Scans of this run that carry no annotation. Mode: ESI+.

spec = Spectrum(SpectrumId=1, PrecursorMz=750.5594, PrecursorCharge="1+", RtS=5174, ions={
    184.015: 100,
    732.343: 85,
    690.299: 69,
    733.071: 31,
    692.719: 31,
    692.057: 28,
    740.204: 24,
    689.402: 24,
    706.377: 22,
    723.282: 22,
    715.431: 22,
    707.560: 20,
    664.793: 20,
    690.967: 19,
    493.495: 19,
    609.637: 18,
    741.560: 16,
    733.847: 16,
    743.231: 16,
    720.810: 15,
    719.790: 14,
    563.781: 14,
    626.501: 14,
    567.164: 13,
    185.088: 13,
    526.454: 13,
    369.412: 12,
    731.256: 12
})

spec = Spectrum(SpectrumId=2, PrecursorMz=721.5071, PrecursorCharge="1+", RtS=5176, ions={
    184.069: 100,
    661.366: 37,
    703.535: 36,
    702.708: 25,
    663.067: 25,
    593.287: 23,
    704.450: 20,
    533.545: 16,
    550.468: 14,
    595.523: 13,
    397.226: 10,
    457.224: 7,
    575.545: 7,
    517.323: 7,
    705.280: 7,
    467.347: 7,
    678.428: 7,
    688.590: 6,
    691.835: 6,
    651.313: 6,
    637.130: 6,
    511.397: 6,
    436.886: 6,
    381.986: 6,
    185.023: 6,
    193.021: 5,
    708.234: 5,
    293.111: 5
})

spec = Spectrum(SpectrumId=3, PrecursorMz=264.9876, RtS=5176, ions={
    222.976: 100,
    264.987: 79,
    223.978: 52,
    224.979: 19,
    221.992: 9,
    247.972: 5,
    207.975: 1,
    241.987: 1,
    207.003: 1
})

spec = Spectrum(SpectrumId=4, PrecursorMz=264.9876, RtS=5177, ions={
    247.249: 100,
    219.176: 25,
    181.230: 21,
    221.167: 14,
    123.147: 12,
    246.128: 11,
    229.194: 10,
    206.021: 10,
    204.922: 10,
    207.089: 9,
    209.038: 9,
    222.097: 9,
    248.050: 8,
    151.110: 8,
    163.114: 8,
    218.048: 7,
    224.160: 5,
    208.177: 5,
    235.162: 5,
    223.252: 5,
    178.957: 4,
    236.149: 4,
    182.201: 3,
    180.189: 3,
    141.137: 3,
    158.062: 2,
    115.135: 2,
    201.019: 2
})

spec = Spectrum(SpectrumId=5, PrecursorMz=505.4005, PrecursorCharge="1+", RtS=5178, ions={
    487.409: 100,
    488.363: 47,
    445.127: 44,
    447.265: 32,
    496.835: 16,
    461.496: 9,
    459.367: 7,
    460.722: 7,
    446.285: 7,
    417.322: 7,
    431.387: 6,
    353.322: 5,
    305.271: 5,
    449.478: 4,
    475.705: 4,
    425.241: 4,
    456.295: 4,
    338.260: 4,
    193.057: 4,
    349.390: 4,
    428.077: 4,
    307.322: 4,
    402.912: 4,
    345.718: 4,
    319.294: 4,
    179.088: 3,
    399.212: 3,
    378.698: 3
})

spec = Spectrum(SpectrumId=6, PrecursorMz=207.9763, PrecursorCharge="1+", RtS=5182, ions={
    191.155: 100,
    180.133: 99,
    134.121: 77,
    129.092: 52,
    150.195: 47,
    164.176: 47,
    111.086: 35,
    108.997: 19
})

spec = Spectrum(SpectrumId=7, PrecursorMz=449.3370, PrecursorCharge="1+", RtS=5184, ions={
    431.340: 100,
    389.245: 57,
    391.118: 53,
    432.217: 30,
    390.133: 17,
    413.415: 16,
    289.238: 16,
    361.441: 16,
    142.180: 12,
    403.255: 11,
    141.162: 11,
    290.283: 10,
    363.857: 9,
    393.209: 9,
    408.182: 8,
    308.325: 8,
    251.234: 7,
    407.338: 7,
    305.203: 7,
    440.141: 7,
    219.160: 6,
    325.216: 6,
    291.164: 6,
    365.246: 6,
    399.007: 6,
    369.256: 6,
    349.352: 5,
    319.366: 5
})

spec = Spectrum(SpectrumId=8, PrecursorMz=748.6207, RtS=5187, ions={
    184.042: 100,
    730.784: 20,
    730.014: 15,
    688.069: 9,
    731.616: 8,
    705.616: 6,
    491.488: 6,
    704.439: 6,
    690.506: 6,
    625.527: 5,
    185.035: 5,
    740.406: 5,
    739.390: 5,
    643.532: 4,
    716.952: 4,
    521.226: 4,
    689.346: 4,
    519.285: 4,
    637.160: 4,
    663.045: 4,
    595.523: 4,
    630.350: 4,
    462.486: 3,
    589.420: 3,
    663.826: 3,
    548.378: 3,
    674.409: 3,
    685.294: 3
})

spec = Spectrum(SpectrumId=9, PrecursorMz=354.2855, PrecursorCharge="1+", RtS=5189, ions={
    336.273: 100,
    267.012: 66,
    337.259: 58,
    266.335: 44,
    318.255: 28,
    294.169: 23,
    295.158: 20,
    296.179: 16,
    343.260: 14,
    312.271: 13,
    280.220: 12,
    285.038: 9,
    164.090: 9,
    268.983: 9,
    290.100: 9,
    291.133: 8,
    299.340: 7,
    309.191: 7,
    291.939: 7,
    322.235: 6,
    275.090: 5,
    311.108: 5,
    183.190: 4,
    229.192: 4,
    125.023: 4,
    121.131: 4,
    283.113: 4,
    113.006: 4
})

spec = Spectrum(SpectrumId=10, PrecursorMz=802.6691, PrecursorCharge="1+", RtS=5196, ions={
    184.032: 100,
    784.526: 18,
    742.557: 6,
    785.137: 6,
    759.587: 5,
    743.576: 5,
    766.680: 4,
    773.624: 3,
    462.479: 3,
    552.560: 2,
    651.927: 2,
    794.062: 2,
    764.869: 2,
    185.010: 2,
    661.696: 2,
    758.604: 2,
    490.429: 2,
    555.059: 2,
    650.270: 2,
    797.268: 2,
    546.705: 2,
    781.260: 1,
    705.072: 1,
    252.156: 1,
    588.474: 1,
    471.532: 1,
    770.886: 1,
    406.423: 1
})

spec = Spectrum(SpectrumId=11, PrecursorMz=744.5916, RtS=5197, ions={
    183.954: 100,
    684.387: 58,
    726.657: 43,
    725.722: 25,
    702.578: 24,
    701.664: 21,
    659.287: 21,
    686.818: 21,
    685.747: 17,
    461.563: 15,
    603.725: 13,
    504.563: 10,
    661.017: 9,
    708.608: 9,
    648.174: 8,
    601.420: 8,
    576.310: 8,
    488.037: 7,
    667.985: 7,
    619.911: 7,
    655.684: 7,
    628.679: 7,
    735.851: 7,
    685.103: 7,
    695.184: 7,
    671.231: 6,
    699.693: 6,
    646.731: 6
})

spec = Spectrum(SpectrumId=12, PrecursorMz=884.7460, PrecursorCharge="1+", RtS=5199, ions={
    184.063: 100,
    866.620: 14,
    867.624: 11,
    601.663: 10,
    782.818: 8,
    824.664: 7,
    799.727: 5,
    826.764: 5,
    825.672: 5,
    618.411: 4,
    628.647: 4,
    186.040: 3,
    812.947: 3,
    505.384: 3,
    627.366: 3,
    858.694: 3,
    810.426: 3,
    602.602: 3,
    504.507: 3,
    715.382: 2,
    726.919: 2,
    871.321: 2,
    696.377: 2,
    849.614: 2,
    673.287: 2,
    185.006: 2,
    451.304: 2,
    731.853: 2
})

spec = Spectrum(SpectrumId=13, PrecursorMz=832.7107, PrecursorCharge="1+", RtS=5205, ions={
    183.969: 100,
    814.707: 28,
    185.005: 11,
    823.526: 10,
    815.550: 8,
    773.514: 8,
    745.564: 6,
    186.032: 6,
    771.743: 6,
    355.221: 5,
    772.671: 5,
    649.523: 5,
    576.783: 5,
    796.695: 5,
    429.144: 4,
    691.657: 4,
    790.041: 4,
    647.742: 3,
    747.473: 3,
    630.697: 3,
    788.602: 3,
    742.870: 3,
    766.394: 3,
    802.642: 3,
    714.648: 3,
    734.510: 3,
    478.329: 2,
    482.334: 2
})

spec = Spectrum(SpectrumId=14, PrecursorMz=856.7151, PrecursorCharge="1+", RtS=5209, ions={
    183.936: 100,
    797.751: 8,
    838.543: 4,
    600.607: 3,
    839.605: 3,
    588.675: 3,
    797.095: 3,
    574.410: 3,
    769.489: 2,
    592.651: 2,
    798.831: 2,
    744.845: 2,
    673.765: 2,
    572.814: 2,
    590.591: 1,
    616.598: 1,
    825.530: 1,
    571.550: 1
})

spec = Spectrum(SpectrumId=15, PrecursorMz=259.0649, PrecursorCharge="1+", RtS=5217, ions={
    241.169: 100,
    217.029: 50,
    199.022: 49,
    242.172: 26,
    240.212: 23,
    156.971: 20,
    215.272: 18,
    159.140: 18,
    175.190: 13,
    203.071: 11,
    201.092: 11,
    216.038: 10,
    213.063: 8,
    230.175: 8,
    198.166: 8,
    227.079: 7,
    135.089: 7,
    212.005: 7,
    123.151: 7,
    151.136: 7,
    244.261: 6,
    147.168: 6,
    184.992: 6,
    200.065: 6,
    171.027: 5,
    124.062: 5,
    115.101: 5,
    173.110: 4
})

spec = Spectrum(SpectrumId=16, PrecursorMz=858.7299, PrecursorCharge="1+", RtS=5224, ions={
    184.015: 100,
    840.645: 11,
    841.648: 10,
    798.770: 6,
    799.787: 4,
    184.975: 3,
    594.155: 3,
    573.687: 3,
    822.559: 2,
    675.637: 2,
    755.317: 2,
    842.785: 2,
    729.538: 2,
    839.849: 2,
    186.025: 1,
    814.614: 1,
    741.584: 1,
    800.606: 1,
    474.522: 1,
    228.873: 1,
    508.615: 1,
    753.110: 1,
    826.592: 1,
    538.592: 1,
    601.604: 1,
    559.760: 1,
    829.085: 1
})

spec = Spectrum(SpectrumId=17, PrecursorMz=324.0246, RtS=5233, ions={
    264.002: 100,
    265.050: 54,
    305.961: 34,
    262.227: 6,
    266.128: 6,
    212.227: 5,
    253.148: 5,
    280.284: 4,
    268.208: 4,
    291.958: 4,
    278.260: 4,
    240.208: 3,
    204.977: 3,
    179.113: 3,
    288.333: 2,
    175.152: 2,
    313.135: 2,
    274.183: 2,
    310.016: 2,
    260.245: 2,
    239.113: 2,
    235.107: 2,
    211.234: 2,
    248.139: 2,
    281.326: 2,
    149.021: 1,
    231.992: 1,
    277.200: 1
})

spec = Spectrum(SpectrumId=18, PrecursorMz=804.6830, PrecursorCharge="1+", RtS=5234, ions={
    184.029: 100,
    786.708: 20,
    591.456: 16,
    185.007: 12,
    787.700: 12,
    744.302: 8,
    520.933: 6,
    743.050: 6,
    768.645: 4,
    556.447: 3,
    637.602: 3,
    478.446: 2,
    617.947: 2,
    509.589: 2,
    719.792: 2,
    596.473: 2,
    769.538: 2,
    327.304: 2,
    564.500: 2,
    784.442: 2,
    690.347: 2,
    702.771: 2,
    457.441: 2,
    533.438: 2,
    772.422: 2,
    705.013: 2,
    638.401: 2,
    773.677: 2
})

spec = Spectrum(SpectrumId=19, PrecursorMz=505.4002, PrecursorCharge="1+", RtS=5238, ions={
    487.362: 100,
    445.077: 51,
    488.328: 33,
    447.331: 23,
    496.922: 19,
    469.325: 17,
    417.278: 9,
    463.296: 9,
    496.188: 8,
    446.343: 8,
    347.152: 8,
    379.259: 7,
    459.458: 7,
    448.294: 7,
    461.239: 7,
    253.110: 6,
    462.370: 5,
    418.150: 5,
    319.218: 5,
    389.325: 4,
    428.374: 4,
    419.404: 4,
    297.108: 4,
    420.122: 4,
    460.300: 4,
    359.267: 4,
    489.018: 4,
    352.100: 4
})

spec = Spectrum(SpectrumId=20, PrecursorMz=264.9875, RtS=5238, ions={
    222.976: 100,
    264.987: 79,
    223.978: 52,
    224.979: 16,
    221.992: 8,
    247.972: 4,
    205.973: 1,
    241.987: 1
})

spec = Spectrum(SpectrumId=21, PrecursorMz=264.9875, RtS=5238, ions={
    247.313: 100,
    246.243: 16,
    207.176: 14,
    205.104: 12,
    177.213: 7,
    181.076: 6,
    233.068: 6,
    223.156: 6,
    206.071: 5,
    191.092: 4,
    228.990: 4,
    237.177: 4,
    236.123: 4,
    189.182: 3,
    163.144: 3,
    165.036: 3,
    219.144: 3,
    193.170: 3,
    211.177: 2,
    249.033: 2,
    137.085: 2,
    148.145: 2,
    153.166: 2,
    157.057: 2,
    223.890: 2,
    135.156: 2,
    199.167: 2,
    183.195: 2
})

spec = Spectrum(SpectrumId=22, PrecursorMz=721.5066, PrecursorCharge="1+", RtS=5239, ions={
    184.073: 100,
    185.077: 21,
    133.086: 20,
    291.231: 16,
    247.205: 9,
    177.112: 5,
    186.077: 4,
    147.081: 3,
    165.091: 3,
    721.510: 3,
    121.065: 3,
    207.967: 2,
    125.001: 2,
    266.982: 2,
    398.996: 2,
    551.336: 2,
    420.091: 2,
    400.995: 2,
    697.194: 1,
    185.855: 1,
    226.827: 1,
    209.115: 1,
    577.846: 1,
    261.101: 1,
    104.106: 1,
    227.188: 1
})

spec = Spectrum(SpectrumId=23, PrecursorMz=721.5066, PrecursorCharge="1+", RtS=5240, ions={
    705.562: 100,
    704.473: 81,
    184.086: 42,
    185.065: 26,
    662.392: 22,
    595.372: 15,
    703.544: 14,
    638.731: 13,
    679.628: 12,
    528.416: 11,
    713.854: 10,
    511.479: 9,
    557.419: 8,
    455.698: 8,
    437.465: 6,
    534.327: 6,
    537.443: 6,
    661.706: 6,
    637.256: 6,
    696.941: 6,
    361.151: 5,
    588.458: 5,
    627.027: 5,
    686.451: 5,
    676.335: 5,
    295.162: 5,
    624.775: 5,
    688.014: 4
})

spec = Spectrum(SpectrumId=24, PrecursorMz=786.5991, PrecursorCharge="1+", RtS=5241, ions={
    183.997: 100,
    768.614: 30,
    777.750: 8,
    728.425: 8,
    645.382: 8,
    726.659: 8,
    769.598: 5,
    744.427: 4,
    643.419: 4,
    522.376: 4,
    674.719: 3,
    727.548: 3,
    776.903: 3,
    698.366: 3,
    558.386: 3,
    745.579: 3,
    581.684: 3,
    738.763: 3,
    570.371: 3,
    459.552: 2,
    695.620: 2,
    668.860: 2,
    701.675: 2,
    392.223: 2,
    486.453: 2,
    429.387: 2,
    729.584: 2,
    725.112: 2
})

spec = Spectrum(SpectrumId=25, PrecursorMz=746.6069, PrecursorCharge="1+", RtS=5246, ions={
    184.011: 100,
    728.065: 16,
    728.951: 11,
    605.646: 11,
    729.665: 10,
    703.626: 10,
    547.231: 8,
    686.234: 6,
    737.765: 5,
    661.339: 4,
    714.504: 3,
    623.818: 3,
    482.420: 3,
    683.773: 3,
    668.646: 2,
    658.066: 2,
    562.617: 2,
    709.912: 2,
    535.726: 2,
    708.164: 2,
    658.709: 2,
    517.609: 2,
    644.434: 2,
    537.387: 2,
    322.207: 2,
    678.999: 2,
    309.155: 2,
    561.500: 2
})

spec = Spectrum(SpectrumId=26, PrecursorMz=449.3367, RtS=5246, ions={
    266.987: 100,
    224.978: 60,
    304.944: 34,
    179.027: 23,
    199.852: 19,
    166.967: 18,
    263.995: 18,
    111.072: 18,
    393.659: 18,
    257.182: 17,
    174.937: 16
})

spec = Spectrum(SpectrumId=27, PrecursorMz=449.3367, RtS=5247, ions={
    431.337: 100,
    389.127: 69,
    391.117: 36,
    432.351: 29,
    291.189: 11,
    290.281: 11,
    363.980: 10,
    309.361: 8,
    403.449: 8,
    440.282: 8,
    287.165: 8,
    308.004: 7,
    433.156: 7,
    361.119: 7,
    414.346: 7,
    406.363: 7,
    337.182: 6,
    392.076: 6,
    143.169: 6,
    375.281: 6,
    235.173: 5,
    347.326: 5,
    390.094: 5,
    411.264: 5,
    339.257: 5,
    351.127: 5,
    422.111: 5,
    364.958: 5
})

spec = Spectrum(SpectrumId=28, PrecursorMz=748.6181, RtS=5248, ions={
    184.003: 100,
    730.867: 18,
    730.019: 11,
    688.393: 10,
    704.404: 8,
    690.568: 7,
    705.540: 6,
    185.004: 6,
    731.868: 5,
    666.874: 5,
    663.470: 5,
    718.292: 5,
    716.056: 4,
    625.609: 4,
    689.681: 4,
    667.485: 3,
    385.398: 3,
    674.475: 3,
    613.634: 3,
    739.070: 3,
    684.889: 2,
    369.205: 2,
    601.930: 2,
    621.891: 2,
    609.719: 2,
    670.886: 2,
    603.480: 2,
    687.646: 2
})

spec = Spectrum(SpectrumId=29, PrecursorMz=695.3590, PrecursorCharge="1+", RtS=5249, ions={
    676.596: 100,
    309.322: 75,
    636.704: 55,
    311.310: 54,
    677.364: 39,
    506.317: 30,
    673.145: 30,
    538.831: 26,
    570.483: 21,
    635.495: 18,
    659.099: 18,
    638.609: 17,
    670.059: 16,
    339.350: 16,
    520.481: 15,
    634.619: 14,
    552.285: 14,
    661.727: 14,
    582.590: 13,
    467.468: 13,
    576.279: 13,
    613.283: 12,
    509.033: 12,
    479.117: 11,
    211.076: 11,
    633.260: 11,
    294.277: 10,
    487.706: 10
})

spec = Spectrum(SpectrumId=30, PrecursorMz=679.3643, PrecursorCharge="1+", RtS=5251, ions={
    661.605: 100,
    660.607: 64,
    623.484: 48,
    647.648: 38,
    619.004: 32,
    635.683: 24,
    643.524: 24,
    594.899: 22,
    593.461: 21,
    620.478: 20,
    567.529: 20,
    634.661: 19,
    617.299: 18,
    625.284: 15,
    551.336: 15,
    663.328: 15,
    592.355: 14,
    552.486: 13,
    616.676: 13,
    533.366: 12,
    605.771: 11,
    518.877: 10,
    509.434: 10,
    437.283: 10,
    662.547: 10,
    283.171: 10,
    491.408: 9,
    532.541: 9
})

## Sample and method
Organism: Homo sapiens
Instrument: LTQ Orbitrap Velos
Preparation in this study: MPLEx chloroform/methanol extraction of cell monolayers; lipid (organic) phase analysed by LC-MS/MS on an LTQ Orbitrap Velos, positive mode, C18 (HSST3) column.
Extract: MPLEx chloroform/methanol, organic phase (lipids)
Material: cultured lung cells, lipid extract
Method: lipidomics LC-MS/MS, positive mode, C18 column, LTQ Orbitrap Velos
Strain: Calu-3
Treatment: mock infection
Time: 0 h
Dataset: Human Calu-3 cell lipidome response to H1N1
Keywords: omics, lipidomics, H7N9
